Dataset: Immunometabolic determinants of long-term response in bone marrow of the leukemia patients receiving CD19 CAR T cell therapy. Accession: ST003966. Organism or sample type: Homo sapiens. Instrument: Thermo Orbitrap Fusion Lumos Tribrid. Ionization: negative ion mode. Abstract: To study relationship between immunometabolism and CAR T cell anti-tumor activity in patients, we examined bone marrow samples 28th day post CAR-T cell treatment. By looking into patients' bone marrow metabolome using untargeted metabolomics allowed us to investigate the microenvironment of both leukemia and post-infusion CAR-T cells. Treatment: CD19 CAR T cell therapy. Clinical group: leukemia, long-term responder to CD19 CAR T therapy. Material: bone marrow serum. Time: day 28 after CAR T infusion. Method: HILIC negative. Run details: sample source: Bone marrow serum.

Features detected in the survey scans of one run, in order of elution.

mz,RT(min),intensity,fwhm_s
609.4740,1.04,6.7e5,3
407.2807,1.04,5.4e5,2
227.1653,1.04,3.7e5,2
401.3428,1.04,3.6e5,2
283.2281,1.04,3.4e5,4
543.4061,1.04,2.7e5,2
167.1077,1.04,2.7e5,2
151.0401,1.04,2.2e5,3
220.1469,1.05,1.1e6,4
241.1810,1.05,1.1e6,3
213.1496,1.05,1.1e6,2
239.1654,1.05,9.7e5,2
163.0765,1.05,9.5e5,2
121.0295,1.05,9.2e5,2
267.1966,1.05,7.3e5,2
441.3592,1.05,7.2e5,2
429.3014,1.05,6.8e5,2
309.2074,1.05,5.9e5,2
235.1215,1.05,5.6e5,4
352.2130,1.05,5.0e5,2
325.2390,1.05,4.1e5,4
211.1340,1.05,3.9e5,2
209.1547,1.05,3.8e5,2
469.3330,1.05,3.7e5,2
553.4110,1.05,3.6e5,2
239.1290,1.05,3.5e5,3
335.2233,1.05,3.4e5,2
237.1497,1.05,2.4e5,2
242.1763,1.06,1.1e6,2
329.1760,1.06,6.5e5,2
100.9336,1.07,1.2e6,2
180.8786,1.07,2.4e5,3
158.9011,1.08,6.9e5,3
178.8804,1.08,5.8e5,3
155.9065,1.08,2.9e5,2
159.8967,1.08,2.4e5,2
233.1659,1.08,2.1e5,3
420.1854,1.08,1.2e5,2
199.8812,1.09,8.0e5,3
761.5821,1.09,7.3e5,3
759.5668,1.09,6.6e5,2
132.9234,1.09,6.4e5,10
341.9661,1.09,4.9e5,9
101.9338,1.09,3.7e5,6
146.9084,1.09,3.5e5,5
176.8749,1.09,2.1e5,5
131.9443,1.09,2.0e5,9
142.9442,1.09,1.7e5,5
787.5983,1.09,1.7e5,2
148.9066,1.09,1.5e5,5
98.9392,1.09,1.5e5,9
135.8948,1.09,1.2e5,3
286.9562,1.09,1.1e5,5
102.9320,1.09,9.9e4,8
128.9497,1.09,9.3e4,5
212.9108,1.09,8.6e4,4
171.0775,1.09,7.3e4,9
136.8917,1.10,3.5e5,3
271.9631,1.10,9.4e4,5
263.9499,1.10,9.2e4,3
290.9688,1.10,8.2e4,3
189.0113,1.12,8.6e4,4
187.0168,1.13,9.6e4,5
377.2698,1.13,8.2e4,3
440.3467,1.13,7.0e4,3
311.2229,1.14,5.7e5,5
337.2384,1.14,2.5e5,5
469.3327,1.14,1.5e5,5
339.2542,1.14,1.3e5,5
351.2543,1.14,1.1e5,6
319.2644,1.14,1.1e5,3
349.2387,1.14,8.3e4,3
366.2733,1.14,7.5e4,3
241.1810,1.14,4.1e5,6
309.2072,1.14,2.6e5,3
253.1446,1.14,1.5e5,12
327.2541,1.14,9.0e4,4
329.1761,1.15,4.3e5,6
239.1653,1.15,4.2e5,5
259.9993,1.15,1.7e5,9
419.2081,1.15,1.1e5,5
165.0670,1.15,8.6e4,6
154.0986,1.16,2.6e5,10
161.0455,1.16,1.4e5,17
628.3620,1.16,7.1e4,2
431.3171,1.17,2.8e5,6
464.3150,1.17,2.6e5,5
538.3521,1.17,2.2e5,6
766.5402,1.17,7.9e4,3
506.3255,1.18,7.4e5,5
568.3624,1.18,2.8e5,5
528.3099,1.18,2.8e5,5
422.2270,1.18,2.7e5,6
626.3475,1.18,2.0e5,6
259.5115,1.18,1.9e5,10
299.1417,1.18,1.4e5,3
260.0078,1.18,9.8e4,3
742.5413,1.18,9.3e4,6
475.1954,1.18,8.5e4,5
133.9236,1.18,7.1e4,8
602.3474,1.19,1.0e6,5
115.0400,1.19,5.3e5,14
215.1652,1.19,3.5e5,6
217.0423,1.19,1.9e5,14
192.9812,1.19,1.8e5,10
116.9209,1.19,1.2e5,9
257.1759,1.19,9.1e4,4
462.2995,1.19,8.5e4,3
474.9647,1.19,8.2e4,12
215.0924,1.19,7.9e4,10
319.2281,1.20,1.1e6,7
267.1238,1.20,5.7e5,3
504.3101,1.20,5.4e5,4
245.9837,1.20,3.2e5,19
239.0753,1.20,2.9e5,3
343.2280,1.20,1.9e5,5
350.1401,1.20,1.7e5,3
180.1030,1.20,1.3e5,2
201.1496,1.20,1.3e5,5
494.3255,1.20,1.0e5,3
329.2333,1.20,9.8e4,5
121.0444,1.20,9.6e4,18
351.1444,1.20,8.8e4,3
243.1602,1.20,8.0e4,3
185.9625,1.20,7.5e4,10
130.0873,1.20,7.2e4,10
421.2237,1.21,1.2e6,6
187.1340,1.21,1.1e6,5
119.0170,1.21,9.4e5,13
242.1762,1.21,6.4e5,3
124.1219,1.21,5.5e5,198
298.0151,1.21,3.7e5,5
334.2107,1.21,3.3e5,6
151.0513,1.21,2.5e5,13
287.2228,1.21,2.1e5,2
393.2919,1.21,1.7e5,5
487.2736,1.21,1.6e5,8
162.9824,1.21,1.5e5,81
485.7442,1.21,1.5e5,3
95.0251,1.21,1.4e5,17
471.7285,1.21,1.3e5,2
530.3024,1.21,1.2e5,4
478.2944,1.21,1.1e5,2
491.2651,1.21,1.1e5,2
569.3659,1.21,1.0e5,4
624.3898,1.21,9.9e4,2
228.1605,1.21,9.5e4,6
353.2333,1.21,8.4e4,6
558.3298,1.21,8.1e4,4
225.0077,1.21,7.9e4,6
221.0820,1.21,7.3e4,7
179.0619,1.21,7.3e4,4
233.1547,1.22,3.5e5,76
267.0159,1.22,3.2e5,3
248.0800,1.22,2.5e5,6
175.0248,1.22,2.1e5,2
193.1234,1.22,1.4e5,5
84.9512,1.22,7.9e4,3
179.0382,1.23,3.4e5,13
169.1234,1.23,2.6e5,5
82.9541,1.23,2.2e5,5
411.1850,1.23,2.0e5,8
222.9918,1.23,1.7e5,6
453.0865,1.23,1.2e5,6
191.0020,1.23,9.8e4,5
94.9950,1.23,9.3e4,13
136.9912,1.23,8.8e4,9
131.0349,1.23,7.6e4,6
338.0831,1.23,7.4e4,3
241.0723,1.23,7.3e4,3
285.2435,1.24,3.3e5,6
235.1214,1.24,3.1e5,13
193.0506,1.24,2.2e5,4
187.9785,1.24,2.1e5,3
263.9399,1.24,1.1e5,6
165.0193,1.24,9.7e4,9
72.9931,1.24,9.2e4,15
162.0197,1.24,8.4e4,9
226.1449,1.24,8.2e4,6
169.0870,1.24,7.9e4,13
298.1564,1.25,4.1e5,14
313.1196,1.25,3.2e5,16
327.2906,1.25,2.7e5,6
197.1547,1.25,2.2e5,4
227.1654,1.25,2.1e5,9
167.1078,1.25,2.0e5,5
251.0960,1.25,1.2e5,9
98.0247,1.25,1.2e5,15
270.2156,1.25,1.1e5,14
255.2486,1.25,1.1e5,4
263.9498,1.25,9.9e4,4
116.9335,1.25,9.5e4,3
313.1747,1.25,9.3e4,5
213.1496,1.26,5.8e5,12
377.2003,1.26,4.2e5,3
182.9886,1.26,3.8e5,70
215.1652,1.26,2.9e5,4
309.2073,1.26,2.3e5,4
479.4106,1.26,1.8e5,5
377.2362,1.26,1.3e5,5
117.0557,1.26,9.4e4,14
290.1761,1.26,8.5e4,4
186.1136,1.26,7.3e4,5
245.0671,1.27,8.1e5,4
561.4880,1.27,4.6e5,5
199.1340,1.27,2.8e5,17
321.0287,1.27,2.2e5,3
279.1967,1.27,2.0e5,4
558.4016,1.27,1.6e5,7
76.9700,1.27,9.6e4,9
126.9050,1.27,9.0e4,7
195.9759,1.27,7.4e4,5
352.2131,1.28,2.5e5,12
415.2166,1.28,2.0e5,4
194.9887,1.28,8.9e4,14
285.9999,1.29,1.1e6,245
477.3952,1.29,8.7e5,4
239.0754,1.29,8.2e5,4
218.9968,1.29,7.4e5,4
531.4420,1.29,6.6e5,4
411.3484,1.29,5.7e5,5
195.1391,1.29,4.6e5,5
505.4263,1.29,4.1e5,5
269.2486,1.29,3.9e5,17
497.3854,1.29,3.3e5,5
533.4575,1.29,2.6e5,5
160.9375,1.29,2.3e5,14
179.0714,1.29,2.0e5,9
178.9937,1.29,1.9e5,38
453.3958,1.29,1.6e5,4
158.9118,1.29,1.4e5,21
237.9698,1.29,1.2e5,4
379.1952,1.29,9.9e4,4
549.4529,1.30,9.5e5,5
529.4266,1.30,9.3e5,4
555.4422,1.30,9.0e5,5
451.3797,1.30,9.0e5,4
93.0094,1.30,6.5e5,8
285.1245,1.30,5.6e5,2
223.0612,1.30,5.4e5,3
199.0071,1.30,5.4e5,5
289.9924,1.30,4.5e5,209
305.2157,1.30,3.8e5,12
277.1836,1.30,3.7e5,14
515.4109,1.30,3.5e5,3
280.1244,1.30,2.8e5,5
409.3328,1.30,2.7e5,5
116.9310,1.30,2.5e5,14
638.4644,1.30,2.4e5,6
527.4110,1.30,2.2e5,3
257.0456,1.30,2.1e5,5
620.4544,1.30,2.1e5,4
311.2957,1.30,2.0e5,18
397.3326,1.30,2.0e5,5
439.3796,1.30,1.6e5,5
250.1449,1.30,1.6e5,50
102.0098,1.30,1.6e5,6
441.3591,1.30,1.4e5,3
239.5871,1.30,1.1e5,3
235.9718,1.30,1.1e5,5
299.1493,1.30,1.1e5,15
283.1915,1.30,1.1e5,11
335.2230,1.30,1.1e5,14
195.0449,1.30,8.8e4,10
459.3485,1.31,4.6e5,4
395.3168,1.31,3.0e5,5
488.3599,1.31,2.4e5,2
512.3595,1.31,2.4e5,3
463.3798,1.31,1.9e5,4
209.1183,1.31,1.1e5,11
341.1960,1.31,9.3e4,13
423.3485,1.32,1.1e6,4
435.3484,1.32,9.8e5,5
451.3435,1.32,7.7e5,6
547.4372,1.32,5.9e5,6
499.3798,1.32,5.8e5,4
424.1983,1.32,4.7e5,5
440.3468,1.32,4.3e5,9
437.3640,1.32,4.0e5,4
571.4374,1.32,3.6e5,5
551.4681,1.32,3.1e5,6
292.1919,1.32,1.3e5,18
122.9757,1.32,1.3e5,8
206.1550,1.32,1.2e5,70
116.0717,1.32,1.0e5,17
419.3172,1.33,1.2e6,5
431.3171,1.33,1.1e6,3
579.4995,1.33,8.5e5,5
602.4283,1.33,8.0e5,7
471.3484,1.33,4.9e5,5
461.3642,1.33,4.2e5,4
405.3014,1.33,4.2e5,7
469.3537,1.33,3.5e5,5
113.9889,1.33,3.4e5,262
510.3440,1.33,2.8e5,5
581.5145,1.33,2.7e5,3
481.3901,1.33,2.2e5,5
248.9733,1.33,2.1e5,72
640.4808,1.33,1.7e5,5
584.4174,1.33,1.5e5,6
160.9115,1.33,1.4e5,31
484.3283,1.33,1.4e5,3
482.3135,1.33,1.1e5,4
287.0033,1.33,1.1e5,18
129.0526,1.33,1.1e5,5
536.3600,1.33,1.0e5,3
232.0594,1.33,9.0e4,2
417.3016,1.34,9.8e5,4
545.4216,1.34,6.6e5,5
207.0121,1.34,4.6e5,3
407.3172,1.34,3.6e5,5
403.3586,1.34,2.7e5,3
569.4765,1.34,1.9e5,5
475.3430,1.34,1.6e5,5
347.2956,1.34,1.3e5,3
401.3429,1.34,1.2e5,2
381.3011,1.34,1.2e5,3
104.0100,1.34,1.0e5,14
327.1911,1.34,8.6e4,4
351.1639,1.34,8.6e4,2
397.1692,1.35,1.1e6,3
515.3745,1.35,6.4e5,5
508.3283,1.35,4.3e5,4
425.3279,1.35,3.9e5,7
454.2815,1.35,2.5e5,4
479.3746,1.35,2.2e5,6
453.2322,1.35,1.7e5,3
658.4910,1.36,1.1e6,6
433.3329,1.36,1.1e6,4
110.9758,1.36,1.1e6,6
453.3591,1.36,9.8e5,5
530.3703,1.36,8.8e5,4
565.4478,1.36,8.4e5,5
249.0075,1.36,6.7e5,5
200.0387,1.36,6.6e5,4
393.3013,1.36,6.3e5,5
528.3546,1.36,4.6e5,6
449.3277,1.36,4.3e5,6
554.3705,1.36,4.2e5,3
291.1999,1.36,3.7e5,14
178.2965,1.36,2.4e5,11
423.3121,1.36,2.4e5,7
459.3119,1.36,2.1e5,7
455.3385,1.36,2.0e5,4
607.4589,1.36,1.7e5,6
369.3012,1.36,1.6e5,12
513.3602,1.36,1.4e5,3
495.3695,1.36,1.2e5,7
587.4332,1.36,1.1e5,4
361.1658,1.36,9.3e4,4
461.3279,1.37,1.1e6,7
429.3015,1.37,1.1e6,3
656.4755,1.37,9.6e5,5
435.3121,1.37,9.4e5,6
523.4367,1.37,6.5e5,7
479.3382,1.37,6.0e5,8
469.3328,1.37,5.1e5,5
533.3853,1.37,4.2e5,7
589.4483,1.37,4.1e5,8
487.3432,1.37,3.0e5,7
411.3121,1.37,2.8e5,5
409.2964,1.37,2.8e5,6
286.0391,1.37,2.4e5,5
654.4600,1.37,2.3e5,4
525.4518,1.37,2.2e5,2
556.3859,1.37,2.2e5,6
636.4492,1.37,2.1e5,6
500.3234,1.37,2.1e5,4
265.1809,1.37,2.0e5,7
209.9916,1.37,1.5e5,4
477.3589,1.37,1.5e5,6
526.3390,1.38,4.5e5,4
582.4021,1.38,2.9e5,3
563.4320,1.38,2.0e5,9
415.2858,1.38,1.8e5,5
630.4597,1.38,1.8e5,3
524.3233,1.38,1.7e5,3
355.2857,1.38,1.6e5,3
364.2577,1.38,1.4e5,8
407.1688,1.38,1.4e5,2
498.3079,1.38,1.1e5,2
343.1917,1.39,8.3e5,3
341.2698,1.39,8.3e5,3
513.4157,1.39,7.7e5,3
93.0346,1.39,4.6e5,4
375.2906,1.39,4.2e5,3
574.3967,1.39,3.8e5,3
580.3866,1.39,3.0e5,3
609.4743,1.39,2.9e5,6
611.4899,1.39,2.7e5,4
469.3898,1.39,2.6e5,3
321.2438,1.39,2.5e5,3
572.3811,1.39,1.6e5,4
299.2018,1.39,1.5e5,2
600.4130,1.40,1.1e6,3
315.2542,1.40,8.6e5,4
204.9812,1.40,6.7e5,3
256.0285,1.40,4.9e5,3
327.2542,1.40,3.0e5,4
552.3548,1.40,2.2e5,5
